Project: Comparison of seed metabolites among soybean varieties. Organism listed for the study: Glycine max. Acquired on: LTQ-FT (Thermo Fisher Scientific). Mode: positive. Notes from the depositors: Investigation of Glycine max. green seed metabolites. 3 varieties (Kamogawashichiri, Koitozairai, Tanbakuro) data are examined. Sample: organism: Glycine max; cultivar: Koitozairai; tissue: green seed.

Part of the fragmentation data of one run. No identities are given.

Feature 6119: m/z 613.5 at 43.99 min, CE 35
msms:
  333.3: 7
  335.4: 13
  337.4: 13
  341.4: 7
  397.3: 8
  489.5: 10
  503.4: 27
  504.4: 6
  517.5: 9
  521.5: 40
  522.5: 12
  529.6: 7
  539.5: 27
  540.6: 9
  543.4: 10
  557.5: 8
  595.5: 100
  596.6: 28

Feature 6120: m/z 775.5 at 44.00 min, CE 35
msms:
  335.3: 9
  405.2: 17
  461.4: 8
  613.5: 49
  616.3: 7
  655.7: 15
  663.7: 8
  676.2: 10
  679.7: 7
  697.4: 24
  720.9: 12
  721.7: 31
  722.5: 8
  739.5: 74
  740.3: 12
  756.4: 23
  757.5: 100
  758.6: 16

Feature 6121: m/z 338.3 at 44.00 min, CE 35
msms:
  123.2: 5
  135.1: 6
  149.3: 7
  163.1: 7
  177.3: 5
  191.2: 5
  198.3: 5
  212.2: 6
  219.3: 4
  226.2: 8
  240.2: 8
  254.3: 7
  268.3: 6
  282.3: 4
  303.4: 64
  304.4: 17
  321.3: 100
  322.4: 19

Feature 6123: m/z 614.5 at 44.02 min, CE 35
msms:
  333.4: 8
  335.4: 13
  337.3: 16
  415.5: 9
  489.5: 12
  503.5: 17
  504.5: 8
  517.5: 7
  521.5: 42
  522.6: 15
  529.5: 10
  539.5: 17
  540.5: 10
  543.5: 12
  557.5: 9
  595.6: 100
  596.6: 47
  597.6: 7

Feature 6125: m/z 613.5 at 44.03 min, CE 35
msms:
  241.3: 7
  335.2: 12
  337.3: 10
  353.3: 7
  381.4: 6
  489.4: 16
  503.3: 21
  515.5: 7
  517.5: 7
  521.5: 32
  522.6: 15
  529.6: 8
  539.5: 23
  540.5: 6
  543.4: 8
  557.5: 8
  595.5: 100
  596.6: 30

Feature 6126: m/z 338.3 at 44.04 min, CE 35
msms:
  135.2: 7
  149.2: 6
  163.1: 7
  177.2: 4
  184.2: 4
  191.3: 5
  198.3: 6
  212.2: 7
  226.3: 5
  240.4: 7
  247.4: 5
  254.3: 9
  268.4: 8
  282.4: 6
  303.4: 65
  304.4: 15
  321.3: 100
  322.3: 24

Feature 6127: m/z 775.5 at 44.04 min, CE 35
msms:
  335.2: 17
  405.3: 23
  479.3: 10
  573.5: 12
  611.6: 10
  613.6: 97
  614.6: 22
  655.5: 10
  679.6: 24
  697.6: 16
  703.7: 11
  721.1: 24
  721.7: 22
  722.6: 10
  739.3: 65
  740.5: 15
  757.4: 100
  758.6: 9

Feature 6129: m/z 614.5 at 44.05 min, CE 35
msms:
  333.3: 10
  335.2: 16
  337.4: 14
  489.4: 8
  503.5: 24
  504.4: 10
  505.4: 7
  515.5: 11
  517.5: 9
  521.6: 47
  522.5: 15
  529.7: 9
  539.5: 24
  540.5: 7
  577.5: 7
  595.5: 100
  596.5: 36
  597.4: 7

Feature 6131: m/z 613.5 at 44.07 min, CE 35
msms:
  327.5: 5
  333.4: 7
  335.3: 13
  337.5: 10
  399.5: 6
  475.5: 7
  489.4: 11
  503.5: 22
  504.4: 9
  521.5: 46
  522.6: 12
  529.5: 8
  539.5: 20
  540.6: 6
  543.4: 7
  557.7: 6
  595.5: 100
  596.6: 31

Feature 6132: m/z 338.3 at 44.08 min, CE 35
msms:
  135.2: 6
  149.3: 7
  163.2: 6
  177.3: 4
  184.2: 5
  191.3: 6
  198.2: 6
  212.2: 8
  226.2: 6
  240.3: 8
  254.3: 8
  268.3: 9
  282.4: 7
  303.3: 77
  304.4: 15
  321.3: 100
  322.3: 20

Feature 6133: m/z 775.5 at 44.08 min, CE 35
msms:
  335.2: 10
  369.4: 11
  405.3: 9
  497.5: 11
  573.5: 12
  588.7: 11
  611.5: 10
  613.6: 90
  614.5: 12
  655.6: 14
  679.7: 12
  697.6: 15
  721.4: 56
  722.6: 10
  739.5: 74
  740.5: 15
  756.2: 11
  757.5: 100

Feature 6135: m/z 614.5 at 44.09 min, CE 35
msms:
  241.3: 6
  333.4: 7
  335.3: 9
  337.4: 11
  475.5: 8
  489.4: 10
  491.4: 7
  503.5: 24
  504.6: 6
  521.5: 45
  522.5: 17
  525.5: 6
  539.4: 26
  543.6: 6
  557.5: 9
  577.6: 8
  595.5: 100
  596.5: 35

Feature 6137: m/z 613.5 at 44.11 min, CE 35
msms:
  333.4: 7
  335.3: 14
  337.4: 15
  399.5: 6
  450.3: 6
  489.6: 9
  503.5: 20
  517.6: 7
  521.4: 40
  522.5: 16
  529.5: 6
  539.5: 25
  540.5: 6
  543.5: 7
  557.4: 7
  577.5: 8
  595.5: 100
  596.5: 29

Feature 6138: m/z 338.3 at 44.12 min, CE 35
msms:
  109.1: 5
  135.1: 5
  142.2: 5
  149.2: 7
  163.2: 6
  170.2: 4
  198.2: 7
  205.3: 5
  212.2: 7
  226.2: 5
  240.3: 10
  254.3: 9
  268.2: 9
  282.3: 7
  303.4: 72
  304.4: 16
  321.3: 100
  322.4: 23

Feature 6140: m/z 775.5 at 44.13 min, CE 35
msms:
  297.1: 11
  405.1: 8
  489.5: 7
  535.6: 8
  539.3: 5
  543.3: 7
  595.4: 6
  611.6: 7
  613.4: 50
  614.4: 8
  679.4: 16
  703.5: 9
  712.1: 6
  721.6: 17
  739.5: 43
  740.4: 7
  755.4: 10
  757.2: 100

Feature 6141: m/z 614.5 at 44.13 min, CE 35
msms:
  333.4: 9
  335.3: 13
  337.4: 10
  475.4: 10
  489.4: 13
  503.5: 21
  504.4: 9
  515.5: 7
  517.5: 9
  521.5: 53
  522.5: 14
  529.4: 10
  539.6: 23
  540.5: 10
  557.3: 10
  577.5: 7
  595.5: 100
  596.5: 39

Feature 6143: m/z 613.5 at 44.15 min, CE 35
msms:
  315.3: 8
  333.5: 9
  335.3: 8
  337.4: 12
  477.4: 8
  489.4: 13
  503.4: 28
  504.5: 8
  521.5: 38
  522.6: 14
  529.5: 10
  539.6: 23
  540.5: 9
  543.3: 10
  557.5: 9
  571.2: 7
  595.5: 100
  596.6: 33

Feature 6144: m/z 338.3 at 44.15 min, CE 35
msms:
  111.1: 5
  135.2: 7
  149.2: 9
  163.3: 6
  177.2: 4
  184.3: 6
  198.3: 5
  205.2: 4
  212.2: 5
  226.3: 7
  240.3: 7
  254.4: 7
  268.3: 7
  282.3: 7
  303.3: 65
  304.4: 17
  321.3: 100
  322.4: 21

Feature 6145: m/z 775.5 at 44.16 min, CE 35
msms:
  405.2: 14
  595.7: 17
  613.5: 78
  614.6: 13
  625.4: 10
  655.6: 12
  656.9: 12
  675.6: 10
  678.5: 11
  679.4: 13
  697.7: 20
  703.4: 12
  721.6: 50
  739.5: 58
  740.5: 22
  756.7: 24
  757.6: 100
  758.7: 16

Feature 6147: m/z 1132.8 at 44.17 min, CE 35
msms:
  1101.5: 100
  1102.5: 5

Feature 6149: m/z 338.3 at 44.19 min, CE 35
msms:
  135.3: 5
  163.2: 6
  177.1: 5
  198.2: 6
  212.3: 5
  226.3: 4
  240.3: 7
  254.3: 6
  268.4: 8
  282.3: 7
  303.3: 60
  304.4: 14
  321.3: 100
  322.4: 20

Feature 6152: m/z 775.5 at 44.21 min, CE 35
msms:
  267.3: 10
  335.3: 10
  489.3: 19
  573.6: 25
  595.6: 13
  613.5: 72
  614.6: 18
  658.7: 10
  661.7: 12
  679.6: 10
  703.6: 12
  721.6: 30
  727.8: 16
  739.3: 24
  740.2: 27
  756.6: 24
  757.5: 100
  758.4: 27

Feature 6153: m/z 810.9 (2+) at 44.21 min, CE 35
msms:
  665.9: 10
  666.6: 7
  680.1: 55
  681.0: 16
  722.6: 13
  723.5: 5
  727.7: 6
  736.6: 100
  737.6: 20
  787.9: 11
  788.6: 7
  793.1: 6
  1065.4: 9
  1066.5: 4
  1164.6: 19
  1165.7: 10
  1221.7: 9
  1222.7: 6

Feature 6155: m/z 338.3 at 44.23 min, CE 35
msms:
  135.2: 8
  149.2: 7
  163.2: 6
  177.2: 6
  184.1: 6
  191.2: 5
  198.3: 6
  212.4: 7
  226.2: 7
  240.2: 8
  254.3: 9
  268.4: 7
  282.4: 5
  303.4: 77
  304.5: 15
  320.7: 8
  321.3: 100
  322.5: 24

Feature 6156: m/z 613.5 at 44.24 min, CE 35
msms:
  333.4: 10
  335.3: 12
  337.3: 10
  399.4: 7
  449.3: 7
  489.4: 9
  503.5: 20
  504.7: 9
  517.6: 8
  521.6: 37
  522.6: 7
  529.4: 10
  539.4: 23
  540.5: 7
  543.6: 7
  557.6: 9
  595.5: 100
  596.5: 30

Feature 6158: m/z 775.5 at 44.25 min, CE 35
msms:
  242.2: 19
  281.0: 20
  335.2: 15
  387.6: 13
  405.5: 28
  479.2: 19
  613.6: 100
  614.5: 14
  632.6: 17
  655.4: 33
  663.6: 15
  721.5: 84
  738.5: 25
  739.4: 64
  740.6: 24
  756.7: 45
  757.5: 81
  758.6: 17

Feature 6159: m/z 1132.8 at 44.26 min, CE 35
msms:
  665.4: 5
  1043.5: 5
  1101.4: 100

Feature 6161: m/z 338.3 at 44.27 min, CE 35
msms:
  135.2: 5
  149.3: 7
  163.1: 4
  177.2: 6
  198.3: 4
  212.3: 6
  226.3: 7
  240.4: 5
  254.4: 7
  268.4: 5
  282.3: 5
  303.4: 61
  304.5: 15
  321.3: 100
  322.4: 21

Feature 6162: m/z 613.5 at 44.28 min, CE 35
msms:
  259.4: 7
  335.4: 11
  337.4: 16
  399.3: 8
  449.3: 7
  450.3: 9
  489.4: 15
  503.4: 22
  521.5: 38
  522.5: 15
  529.4: 10
  539.4: 27
  540.5: 7
  543.4: 9
  557.6: 9
  559.6: 7
  595.5: 100
  596.5: 30

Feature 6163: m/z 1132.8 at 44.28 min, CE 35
msms:
  1043.5: 5
  1101.5: 100

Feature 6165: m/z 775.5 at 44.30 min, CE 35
msms:
  371.2: 11
  405.3: 13
  444.8: 12
  545.6: 14
  597.6: 10
  612.8: 17
  613.7: 52
  627.4: 13
  644.2: 13
  662.0: 15
  662.7: 11
  721.3: 32
  722.4: 11
  739.3: 79
  740.3: 15
  756.8: 18
  757.5: 100
  758.6: 10

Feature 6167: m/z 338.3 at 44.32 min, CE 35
msms:
  109.1: 5
  135.1: 4
  149.1: 6
  163.2: 5
  177.3: 6
  191.3: 4
  212.3: 7
  226.3: 7
  240.4: 6
  254.2: 7
  268.3: 7
  282.4: 6
  303.4: 68
  304.4: 17
  321.4: 100
  322.4: 20

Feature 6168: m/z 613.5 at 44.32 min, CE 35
msms:
  317.4: 8
  335.4: 13
  337.4: 20
  399.4: 10
  421.5: 7
  451.4: 10
  489.1: 12
  503.4: 26
  517.5: 7
  521.5: 44
  522.5: 11
  529.4: 9
  539.5: 28
  540.6: 8
  557.5: 8
  577.6: 9
  595.5: 100
  596.6: 36

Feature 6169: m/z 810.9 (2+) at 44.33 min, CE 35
msms:
  665.9: 9
  666.6: 10
  679.8: 35
  680.6: 36
  722.4: 8
  723.1: 10
  736.6: 100
  737.6: 18
  788.1: 17
  793.7: 8
  1065.6: 9
  1164.7: 16
  1165.6: 12
  1221.7: 7

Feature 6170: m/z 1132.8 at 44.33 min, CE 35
msms:
  1101.4: 100
  1102.6: 5

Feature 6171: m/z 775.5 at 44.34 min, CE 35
msms:
  281.2: 44
  380.1: 38
  445.2: 28
  479.5: 30
  503.0: 43
  518.8: 39
  611.6: 42
  613.0: 31
  613.6: 88
  655.8: 45
  662.5: 73
  676.6: 35
  679.4: 38
  697.4: 40
  721.2: 61
  739.1: 59
  756.4: 79
  757.6: 100

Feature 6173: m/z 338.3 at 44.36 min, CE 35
msms:
  135.2: 8
  149.1: 8
  163.3: 7
  184.3: 5
  191.3: 5
  198.3: 7
  212.3: 7
  219.4: 6
  226.3: 7
  240.3: 8
  254.2: 8
  268.3: 8
  282.4: 8
  303.4: 75
  304.5: 15
  320.7: 6
  321.3: 100
  322.5: 21

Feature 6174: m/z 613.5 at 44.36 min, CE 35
msms:
  259.3: 7
  333.3: 7
  335.4: 14
  337.3: 11
  397.3: 6
  399.5: 8
  449.2: 9
  450.2: 7
  489.4: 9
  503.4: 23
  521.5: 41
  522.6: 25
  529.5: 8
  539.5: 21
  543.5: 10
  559.5: 9
  595.5: 100
  596.6: 31

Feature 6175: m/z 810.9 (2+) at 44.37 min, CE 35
msms:
  665.9: 13
  666.6: 16
  679.8: 51
  680.6: 45
  681.5: 9
  722.4: 13
  723.1: 17
  727.7: 7
  736.4: 97
  737.1: 100
  788.2: 22
  793.3: 11
  1065.4: 18
  1164.6: 29
  1165.6: 17
  1166.7: 9
  1221.6: 18
  1222.6: 8

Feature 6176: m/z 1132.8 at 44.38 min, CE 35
msms:
  1101.4: 100
  1102.5: 6

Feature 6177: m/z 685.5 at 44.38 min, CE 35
msms:
  317.4: 10
  573.5: 100
  574.6: 6

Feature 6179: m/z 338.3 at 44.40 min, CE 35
msms:
  123.2: 4
  135.2: 6
  149.3: 6
  163.3: 6
  177.2: 5
  191.2: 4
  198.3: 4
  212.3: 8
  226.3: 6
  240.2: 9
  254.3: 9
  268.4: 9
  282.4: 5
  303.3: 73
  304.3: 16
  321.3: 100
  322.3: 20

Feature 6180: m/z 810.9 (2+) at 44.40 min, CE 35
msms:
  666.0: 17
  680.1: 67
  681.1: 12
  722.7: 14
  723.5: 5
  727.9: 6
  736.6: 100
  737.5: 20
  738.1: 6
  787.9: 11
  788.6: 12
  793.6: 9
  1065.5: 9
  1164.6: 22
  1165.6: 11
  1166.7: 5
  1221.6: 9
  1222.6: 5

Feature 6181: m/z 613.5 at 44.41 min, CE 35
msms:
  323.3: 7
  333.4: 7
  335.4: 18
  337.2: 14
  355.4: 8
  450.3: 11
  451.3: 9
  489.4: 16
  503.4: 26
  515.5: 12
  521.5: 41
  522.4: 15
  539.4: 35
  540.5: 7
  543.6: 13
  577.6: 9
  595.6: 100
  596.5: 23

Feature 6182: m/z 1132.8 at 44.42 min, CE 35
msms:
  1101.5: 100

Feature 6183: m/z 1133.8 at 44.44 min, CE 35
msms:
  1101.5: 100
  1102.5: 45

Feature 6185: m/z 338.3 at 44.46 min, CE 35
msms:
  135.1: 8
  149.1: 7
  163.1: 6
  177.3: 5
  191.3: 4
  198.3: 5
  212.3: 5
  226.2: 5
  240.4: 10
  254.3: 7
  268.4: 6
  282.4: 6
  303.4: 73
  304.4: 15
  321.3: 100
  322.3: 20

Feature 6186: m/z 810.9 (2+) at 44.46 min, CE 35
msms:
  666.1: 18
  680.1: 64
  681.1: 14
  722.6: 13
  727.9: 5
  736.6: 100
  737.5: 23
  788.1: 17
  793.4: 9
  994.4: 5
  1065.5: 10
  1066.5: 5
  1164.6: 19
  1165.6: 9
  1221.6: 11
  1222.5: 6

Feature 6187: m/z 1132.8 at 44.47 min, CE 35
msms:
  665.4: 5
  1101.5: 100

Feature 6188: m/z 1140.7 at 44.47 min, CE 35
msms:
  1010.6: 5
  1053.7: 4
  1081.6: 100
  1082.7: 60
  1083.7: 22
  1084.7: 6
  1121.7: 44
  1122.7: 23
  1123.7: 9

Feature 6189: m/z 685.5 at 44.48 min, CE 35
msms:
  317.3: 13
  573.5: 100

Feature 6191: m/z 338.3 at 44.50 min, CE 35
msms:
  135.2: 5
  149.3: 5
  163.3: 8
  177.3: 6
  184.1: 4
  198.2: 5
  212.2: 5
  226.4: 7
  240.3: 7
  254.3: 7
  268.3: 6
  282.3: 5
  303.3: 62
  304.4: 16
  321.3: 100
  322.2: 21

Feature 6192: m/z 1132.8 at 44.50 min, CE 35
msms:
  665.4: 4
  1043.3: 5
  1101.5: 100
  1102.5: 4

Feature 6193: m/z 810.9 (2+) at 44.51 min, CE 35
msms:
  665.9: 8
  666.6: 10
  679.8: 39
  680.5: 29
  681.2: 14
  722.6: 14
  723.5: 5
  728.1: 6
  736.6: 100
  737.6: 19
  788.2: 19
  793.1: 9
  1065.5: 7
  1066.6: 5
  1164.6: 20
  1165.6: 10
  1221.6: 6
  1222.7: 6

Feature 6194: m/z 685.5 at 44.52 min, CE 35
msms:
  317.2: 10
  573.4: 100

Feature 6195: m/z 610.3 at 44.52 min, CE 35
msms:
  195.1: 16
  236.2: 8
  365.3: 12
  366.3: 4
  368.3: 9
  395.3: 4
  396.3: 6
  397.3: 93
  398.3: 25
  436.2: 15
  448.3: 100
  449.3: 21
  450.3: 4
  577.3: 26
  578.4: 9

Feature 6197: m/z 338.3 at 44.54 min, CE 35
msms:
  109.2: 4
  128.2: 4
  135.1: 6
  149.2: 7
  163.2: 7
  177.2: 6
  198.2: 6
  212.2: 5
  223.0: 4
  226.2: 6
  240.3: 8
  254.4: 7
  268.4: 5
  282.4: 5
  303.3: 69
  304.4: 17
  321.3: 100
  322.4: 23

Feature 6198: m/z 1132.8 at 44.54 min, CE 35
msms:
  1101.4: 100

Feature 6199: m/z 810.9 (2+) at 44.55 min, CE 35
msms:
  666.1: 17
  680.1: 61
  681.0: 14
  722.8: 13
  727.6: 4
  736.6: 100
  737.6: 19
  787.9: 10
  788.7: 8
  793.2: 7
  994.4: 4
  1065.5: 11
  1066.5: 6
  1164.6: 23
  1165.6: 11
  1166.8: 5
  1221.5: 11
  1222.6: 6

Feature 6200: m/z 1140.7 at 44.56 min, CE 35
msms:
  1010.6: 6
  1053.7: 5
  1081.6: 100
  1082.7: 58
  1083.7: 22
  1084.7: 4
  1121.6: 39
  1122.7: 20
  1123.7: 7
